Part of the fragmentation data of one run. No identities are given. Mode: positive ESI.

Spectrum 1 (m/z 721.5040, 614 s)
mz <- c(419.2513, 439.2070, 495.2638, 551.3291, 607.3935, 663.4585, 664.4651, 675.4908, 676.4956, 685.4360, 686.4379, 719.4910, 721.5063)
intensity <- c(0.092, 0.064, 0.084, 0.047, 0.048, 0.137, 0.049, 0.167, 0.129, 1.000, 0.113, 0.055, 0.285)

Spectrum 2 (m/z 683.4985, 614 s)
mz <- c(81.0307, 99.0808, 117.0910, 267.1772, 305.8717, 389.2478, 409.2643, 438.2933, 447.2938, 467.3065, 495.2649, 496.3290, 563.3791, 607.3888, 621.4141, 663.4539, 664.4592, 679.4627)
intensity <- c(0.419, 0.472, 0.579, 0.478, 0.518, 0.518, 0.547, 0.488, 0.763, 0.561, 0.691, 0.477, 0.509, 0.432, 0.640, 1.000, 0.534, 0.768)

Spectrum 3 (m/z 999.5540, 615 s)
mz <- c(337.1043, 338.1070, 685.4374, 686.4363)
intensity <- c(1.000, 0.161, 0.173, 0.070)

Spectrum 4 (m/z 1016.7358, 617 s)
mz <- c(87.0427, 447.2960, 505.3409, 563.3785, 679.4609, 737.5106, 738.5113, 795.5507, 796.5494, 853.5892, 911.6281, 912.6341, 970.6734, 995.1930, 995.6929, 1014.2521, 1015.2009, 1016.7354)
intensity <- c(0.113, 0.103, 0.130, 0.166, 0.284, 0.206, 0.113, 0.163, 0.108, 0.108, 0.119, 0.159, 0.110, 0.103, 0.106, 0.099, 0.200, 1.000)

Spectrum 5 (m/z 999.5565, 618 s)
mz <- c(337.1057, 338.1087, 685.4362, 686.4381)
intensity <- c(1.000, 0.164, 0.179, 0.095)

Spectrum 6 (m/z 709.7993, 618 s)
mz <- c(255.1225, 287.1956, 365.1339, 366.1351, 551.3428, 686.8024, 687.1367, 687.4720, 687.8136, 688.1409, 705.8073, 706.1523, 706.4808, 706.8109, 707.1498, 707.4388, 707.4940, 707.5707)
intensity <- c(0.055, 0.063, 0.683, 0.131, 0.067, 1.000, 0.769, 0.675, 0.251, 0.116, 0.089, 0.156, 0.283, 0.238, 0.151, 0.089, 0.101, 0.069)

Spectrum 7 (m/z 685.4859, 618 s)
mz <- c(99.0810, 117.0909, 157.1225, 175.1353, 186.1248, 244.1673, 247.8324, 267.1778, 273.1881, 302.2109, 305.8760, 325.2206, 438.2889, 447.2932, 467.3074, 505.3361, 563.3782, 679.4653)
intensity <- c(0.764, 1.000, 0.501, 0.540, 0.766, 0.566, 0.731, 0.571, 0.512, 0.561, 0.528, 0.608, 0.609, 0.809, 0.641, 0.742, 0.632, 0.819)

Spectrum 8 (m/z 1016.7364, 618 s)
mz <- c(87.0431, 99.0810, 447.2957, 505.3372, 563.3691, 621.4161, 679.4635, 737.5052, 795.5443, 796.5447, 853.5895, 912.6372, 969.6649, 995.1893, 1013.7554, 1014.2685, 1015.2000, 1016.7341)
intensity <- c(0.156, 0.135, 0.108, 0.113, 0.121, 0.184, 0.177, 0.258, 0.267, 0.099, 0.181, 0.130, 0.130, 0.132, 0.120, 0.109, 0.154, 1.000)

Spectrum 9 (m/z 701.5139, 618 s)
mz <- c(157.1202, 228.1452, 337.1075, 365.1407, 417.2591, 419.2534, 420.2559, 466.2956, 505.3297, 619.3954, 630.5481, 631.5441, 698.4557, 698.9564, 699.4666, 699.5539, 699.9771, 701.5095)
intensity <- c(0.072, 0.092, 0.069, 0.084, 0.133, 0.533, 0.108, 0.077, 0.072, 0.072, 0.098, 0.080, 0.370, 0.205, 0.474, 0.104, 0.211, 1.000)

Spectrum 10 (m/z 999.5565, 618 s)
mz <- c(337.1058, 338.1079, 685.4385, 686.4352)
intensity <- c(1.000, 0.222, 0.156, 0.086)

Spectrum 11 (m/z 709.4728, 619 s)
mz <- c(365.1375, 366.1429, 686.4869, 686.8046, 687.1369, 687.3493, 687.4745, 687.8129, 688.1413, 705.4704, 705.8140, 706.1528, 706.4839, 706.6981, 706.8182, 707.1498, 707.4509, 707.4966)
intensity <- c(0.787, 0.273, 0.112, 1.000, 0.933, 0.094, 0.568, 0.303, 0.132, 0.112, 0.639, 0.578, 0.411, 0.067, 0.299, 0.117, 0.094, 0.094)

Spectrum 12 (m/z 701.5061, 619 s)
mz <- c(115.0761, 117.0904, 175.1348, 248.1737, 387.2458, 389.2352, 401.2476, 413.2992, 419.2543, 466.2986, 630.5398, 631.5311, 667.0492, 698.4490, 698.9575, 699.4685, 699.9757, 701.5100)
intensity <- c(0.158, 0.176, 0.104, 0.106, 0.100, 0.108, 0.134, 0.100, 0.406, 0.126, 0.262, 0.128, 0.098, 0.690, 0.524, 0.536, 0.236, 1.000)

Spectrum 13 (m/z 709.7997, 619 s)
mz <- c(117.0930, 365.1334, 366.1386, 686.4467, 686.8024, 687.1392, 687.4711, 687.6770, 687.8054, 688.1404, 705.8115, 706.1495, 706.4828, 706.8229, 707.1514, 707.4203, 707.4874, 707.8024)
intensity <- c(0.068, 0.817, 0.156, 0.089, 0.936, 1.000, 0.575, 0.068, 0.508, 0.159, 0.085, 0.603, 0.672, 0.250, 0.149, 0.135, 0.161, 0.076)

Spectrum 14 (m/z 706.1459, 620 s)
mz <- c(175.1398, 247.1556, 247.8278, 365.1359, 366.1417, 419.2546, 564.3734, 686.8050, 687.1346, 687.4739, 687.8056, 702.5056, 703.5361, 703.8170, 704.1640, 704.4478, 704.4990, 706.1473)
intensity <- c(0.056, 0.056, 0.053, 0.994, 0.208, 0.064, 0.062, 0.802, 0.796, 0.461, 0.202, 0.127, 0.101, 0.076, 0.087, 0.061, 0.308, 1.000)

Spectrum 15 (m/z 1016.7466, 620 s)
mz <- c(87.0434, 175.1331, 447.2882, 505.3280, 563.3738, 564.3708, 621.4174, 679.4549, 680.4655, 737.5023, 738.5044, 795.5430, 853.5837, 854.5963, 911.6119, 969.6602, 1014.2463, 1015.1925)
intensity <- c(0.341, 0.393, 0.418, 0.483, 0.552, 0.281, 0.754, 0.873, 0.490, 1.000, 0.535, 0.751, 0.801, 0.396, 0.276, 0.338, 0.403, 0.570)

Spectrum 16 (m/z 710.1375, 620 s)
mz <- c(365.1345, 366.1402, 407.7498, 447.6747, 686.2048, 686.4391, 686.7994, 687.1333, 687.4653, 687.8005, 688.1377, 688.4923, 706.1508, 706.4852, 706.8157, 707.1498, 707.4930, 708.4141)
intensity <- c(0.753, 0.318, 0.051, 0.058, 0.063, 0.065, 1.000, 0.760, 0.376, 0.189, 0.105, 0.055, 0.135, 0.560, 0.265, 0.333, 0.244, 0.068)

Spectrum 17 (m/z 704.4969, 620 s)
mz <- c(81.0721, 87.0415, 175.1310, 244.1689, 264.1834, 267.1776, 365.1335, 366.1367, 409.2410, 419.2510, 525.3506, 679.4510, 686.7943, 687.1374, 687.4777, 701.4288, 701.5053, 702.5084)
intensity <- c(0.113, 0.105, 0.099, 0.096, 0.105, 0.105, 1.000, 0.115, 0.110, 0.122, 0.103, 0.105, 0.425, 0.462, 0.159, 0.134, 0.425, 0.307)

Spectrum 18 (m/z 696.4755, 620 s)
mz <- c(99.0809, 175.1432, 200.1263, 273.7059, 503.3159, 630.5441, 691.0586, 692.4588, 693.1295, 693.4613, 693.5686, 693.8217, 693.9767, 694.4446, 694.4858, 694.5659, 694.8263, 696.4746)
intensity <- c(0.093, 0.101, 0.141, 0.122, 0.124, 0.156, 0.107, 0.099, 0.246, 0.322, 0.461, 0.101, 0.109, 0.097, 0.141, 0.255, 0.112, 1.000)

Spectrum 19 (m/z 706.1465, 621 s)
mz <- c(81.0331, 87.0424, 117.0912, 215.1433, 244.1697, 337.0997, 365.1329, 366.1350, 562.3640, 686.7988, 687.1346, 687.4752, 687.8029, 702.5128, 703.8254, 704.1491, 704.4852, 706.1483)
intensity <- c(0.052, 0.039, 0.042, 0.078, 0.050, 0.044, 0.529, 0.124, 0.044, 0.420, 0.354, 0.287, 0.090, 0.035, 0.084, 0.099, 0.172, 1.000)

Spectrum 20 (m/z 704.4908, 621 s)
mz <- c(175.1316, 233.1716, 247.1631, 337.1024, 365.1364, 366.1392, 417.2568, 419.2590, 495.3177, 619.4044, 621.4210, 686.7987, 687.1428, 701.3795, 701.5157, 701.5439, 701.9935, 702.5183)
intensity <- c(0.178, 0.239, 0.158, 0.131, 1.000, 0.289, 0.269, 0.217, 0.167, 0.144, 0.212, 0.548, 0.558, 0.138, 0.221, 0.244, 0.162, 0.255)

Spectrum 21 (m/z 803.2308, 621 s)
mz <- c(87.0434, 99.0783, 117.0904, 325.2178, 496.8355, 505.3475, 554.8635, 687.8010, 690.4712, 783.8594, 799.6193, 800.0374, 800.5583, 800.6279, 800.8877, 801.2369, 801.5715, 803.2200)
intensity <- c(0.056, 0.053, 0.047, 0.058, 0.049, 0.047, 0.044, 0.050, 0.055, 0.043, 0.043, 0.050, 0.189, 0.045, 0.092, 0.115, 0.216, 1.000)

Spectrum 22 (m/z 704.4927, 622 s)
mz <- c(81.0301, 87.0436, 117.0909, 186.1242, 365.1342, 366.1439, 387.2355, 389.2592, 419.2514, 420.2528, 466.2960, 503.3238, 679.4521, 686.8043, 687.1377, 687.4840, 701.5269, 704.4887)
intensity <- c(0.175, 0.102, 0.106, 0.161, 1.000, 0.156, 0.122, 0.117, 0.097, 0.097, 0.099, 0.125, 0.124, 0.454, 0.163, 0.161, 0.412, 0.307)

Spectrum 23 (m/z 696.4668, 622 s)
mz <- c(81.0308, 117.0906, 186.1245, 234.1854, 266.8400, 287.1961, 296.1905, 385.2303, 598.5493, 692.7979, 693.1240, 693.4446, 693.5624, 693.8014, 694.4728, 694.5694, 694.8177, 696.4753)
intensity <- c(0.192, 0.153, 0.122, 0.106, 0.156, 0.131, 0.120, 0.269, 0.106, 0.138, 0.124, 0.131, 0.930, 0.113, 0.147, 0.695, 0.142, 1.000)

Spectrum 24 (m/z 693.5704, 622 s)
mz <- c(87.0417, 101.0937, 117.0950, 203.1260, 233.1728, 257.1703, 325.7214, 342.1998, 344.9131, 447.2863, 524.3440, 690.4671, 690.5201, 690.9785, 691.1271, 691.4581, 691.7781, 691.8253)
intensity <- c(0.168, 0.150, 0.148, 0.126, 0.118, 0.152, 0.096, 0.108, 0.098, 0.124, 0.186, 0.252, 0.114, 0.164, 0.164, 1.000, 0.222, 0.148)

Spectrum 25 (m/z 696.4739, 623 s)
mz <- c(81.0302, 99.0816, 200.1196, 337.1050, 354.2356, 363.2545, 371.2380, 409.2726, 417.2491, 476.2945, 559.5172, 692.7890, 693.1345, 693.4676, 693.5658, 694.5709, 694.8046, 696.4720)
intensity <- c(0.101, 0.116, 0.077, 0.145, 0.080, 0.091, 0.088, 0.080, 0.095, 0.113, 0.104, 0.230, 0.080, 0.219, 0.563, 0.258, 0.093, 1.000)

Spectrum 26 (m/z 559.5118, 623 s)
mz <- c(87.0429, 132.9863, 169.0478, 222.9770, 281.0383, 322.0592, 326.8714, 337.0929, 388.1501, 393.9964, 457.2663, 473.2610, 515.3231, 520.9735, 556.3600, 557.3468, 557.4393, 559.5193)
intensity <- c(0.056, 0.047, 0.037, 0.032, 0.035, 0.034, 0.037, 0.052, 0.039, 0.040, 0.041, 0.040, 0.118, 0.044, 0.035, 0.055, 0.055, 1.000)

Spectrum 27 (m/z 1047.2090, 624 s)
mz <- c(87.0464, 175.1342, 203.1279, 561.3555, 685.4395, 1018.7071, 1019.2094, 1023.6711, 1025.2257, 1027.6716, 1043.7032, 1044.2256, 1044.7290, 1045.0414, 1045.2600, 1045.4995, 1045.5763, 1047.2092)
intensity <- c(0.094, 0.046, 0.040, 0.047, 0.047, 0.087, 0.050, 0.040, 0.090, 0.039, 0.053, 0.229, 0.062, 0.040, 0.143, 0.047, 0.044, 1.000)

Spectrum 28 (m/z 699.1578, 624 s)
mz <- c(81.0288, 87.0438, 117.0926, 200.1258, 267.1825, 273.6996, 286.8648, 385.2368, 389.2470, 438.2917, 695.4755, 696.0007, 696.1392, 696.4713, 696.8098, 697.1423, 697.4703, 697.5305)
intensity <- c(0.080, 0.137, 0.087, 0.067, 0.084, 0.071, 0.073, 0.071, 0.079, 0.079, 0.093, 0.073, 0.480, 1.000, 0.433, 0.123, 0.159, 0.123)

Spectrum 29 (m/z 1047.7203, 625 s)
mz <- c(87.0446, 505.3355, 563.3866, 737.4998, 912.6281, 1019.6025, 1023.7218, 1024.2028, 1024.6869, 1025.2128, 1043.7711, 1044.0059, 1044.2302, 1044.7390, 1045.2479, 1045.7451, 1045.9027, 1047.7256)
intensity <- c(0.088, 0.027, 0.034, 0.029, 0.026, 0.025, 0.064, 0.041, 0.027, 0.028, 0.030, 0.026, 0.159, 0.169, 0.154, 0.082, 0.040, 1.000)

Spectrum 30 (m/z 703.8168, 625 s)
mz <- c(87.0430, 99.0814, 117.0901, 157.1220, 175.1349, 186.1292, 233.1752, 267.1778, 287.1936, 295.8546, 305.8737, 365.1351, 389.2567, 438.2871, 496.3421, 621.4165, 679.4736, 703.8145)
intensity <- c(0.417, 0.234, 0.544, 0.305, 0.429, 0.249, 0.249, 0.239, 0.243, 0.254, 0.431, 1.000, 0.188, 0.238, 0.224, 0.214, 0.257, 0.406)

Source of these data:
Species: Homo sapiens
Mass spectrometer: maXis
Run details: material: feces
Title: Danone fermentation study
MassIVE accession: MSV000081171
